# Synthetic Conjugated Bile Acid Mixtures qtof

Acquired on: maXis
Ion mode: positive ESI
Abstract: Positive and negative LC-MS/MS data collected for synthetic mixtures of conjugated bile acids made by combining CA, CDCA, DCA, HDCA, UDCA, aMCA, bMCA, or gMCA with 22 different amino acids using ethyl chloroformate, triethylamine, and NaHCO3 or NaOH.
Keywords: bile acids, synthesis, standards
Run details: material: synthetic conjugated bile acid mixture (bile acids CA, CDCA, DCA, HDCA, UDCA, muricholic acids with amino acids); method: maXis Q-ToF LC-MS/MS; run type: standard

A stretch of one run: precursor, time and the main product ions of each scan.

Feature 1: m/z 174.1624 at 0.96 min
**vs (over 60%)** 129.102
**m (5 to 25%)** 84.079; 84.958; 86.095; 88.979; 90.905; 92.900; 97.007; 100.931; 106.994; 108.914; 113.965; 114.092; 118.908; 130.106; 130.965; 142.001; 149.941; 157.962; 161.967

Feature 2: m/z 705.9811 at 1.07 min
**vs (over 60%)** 644.009
**m (5 to 25%)** 124.037; 317.961; 338.059; 398.984; 422.390; 427.854; 449.996; 457.971; 478.394; 498.859; 568.804; 577.173; 602.011; 622.024; 657.972; 705.975

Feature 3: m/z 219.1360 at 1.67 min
**vs (over 60%)** 84.080
**m (5 to 25%)** 84.956; 85.063; 102.948; 110.054; 111.091; 112.079; 128.073; 129.098; 131.001; 141.967; 154.078; 155.085; 156.103; 173.092
**w (up to 5%)** 90.056; 91.050; 151.954; 182.907

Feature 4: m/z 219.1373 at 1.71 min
**vs (over 60%)** 84.079
**m (5 to 25%)** 78.985; 84.958; 98.069; 100.027; 107.083; 110.060; 112.989; 116.995; 121.063; 128.070; 129.053; 130.085; 135.969; 140.913; 145.990; 155.085; 156.108; 162.927; 164.987; 168.915
**w (up to 5%)** 82.062

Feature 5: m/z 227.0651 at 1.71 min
**vs (over 60%)** 136.052
**s (25 to 60%)** 110.071; 182.095
**m (5 to 25%)** 82.050; 83.059; 93.044; 109.061; 154.065
**w (up to 5%)** 81.043; 94.046; 95.021; 95.061; 108.055; 109.041; 118.039; 121.077; 137.055; 138.105; 158.942; 159.958; 161.972; 203.883

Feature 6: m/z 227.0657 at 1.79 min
**vs (over 60%)** 110.071; 136.051
**s (25 to 60%)** 182.095
**m (5 to 25%)** 83.059; 102.970; 138.102; 183.097; 186.047
**w (up to 5%)** 95.058; 95.970; 97.995; 111.057; 111.089; 121.072; 137.060; 154.061; 182.072; 210.094; 215.934; 219.881; 227.067

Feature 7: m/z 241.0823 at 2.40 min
**vs (over 60%)** 102.127
**m (5 to 25%)** 84.041; 136.054; 241.081
**w (up to 5%)** 96.081; 103.118; 105.039; 123.056; 123.080; 124.034; 138.065; 148.007; 154.065; 162.125; 176.031; 180.063; 184.997; 192.116; 223.068; 224.054

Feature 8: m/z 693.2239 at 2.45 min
**vs (over 60%)** 401.064; 429.096
**s (25 to 60%)** 383.055
**m (5 to 25%)** 213.060; 231.065; 241.080; 247.025; 252.041; 263.062; 275.059; 293.073; 340.057; 342.103; 384.057; 385.097; 430.097; 433.084; 445.027; 447.104; 451.101; 475.130
**w (up to 5%)** 386.088

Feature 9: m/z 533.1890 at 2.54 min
**vs (over 60%)** 276.052
**s (25 to 60%)** 240.033; 258.046
**m (5 to 25%)** 142.084; 159.053; 168.052; 214.051; 231.099; 232.067; 236.066; 259.049; 270.113; 277.056; 285.123; 286.076; 294.061; 295.075; 311.104; 354.118; 355.111; 424.002; 470.122

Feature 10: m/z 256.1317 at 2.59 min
**vs (over 60%)** 110.071
**s (25 to 60%)** 136.052
**m (5 to 25%)** 83.058; 93.043; 111.076; 154.064; 156.079; 210.124
**w (up to 5%)** 142.016; 182.060

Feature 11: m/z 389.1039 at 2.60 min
**vs (over 60%)** 211.008
**s (25 to 60%)** 155.019
**m (5 to 25%)** 90.054; 137.007; 165.005; 177.025; 178.028; 182.028; 183.012; 191.019; 192.998; 208.046; 212.011; 213.007; 254.050; 280.064
**w (up to 5%)** 139.021; 157.017; 182.063; 208.006; 223.064; 280.024

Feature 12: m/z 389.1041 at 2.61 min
**vs (over 60%)** 211.008
**s (25 to 60%)** 155.018
**m (5 to 25%)** 90.053; 178.027; 179.029; 182.031; 182.065; 183.014; 190.035; 191.019; 208.049; 212.013; 213.004
**w (up to 5%)** 84.079; 121.026; 137.011; 147.044; 149.019; 150.033; 193.030; 254.047; 280.069
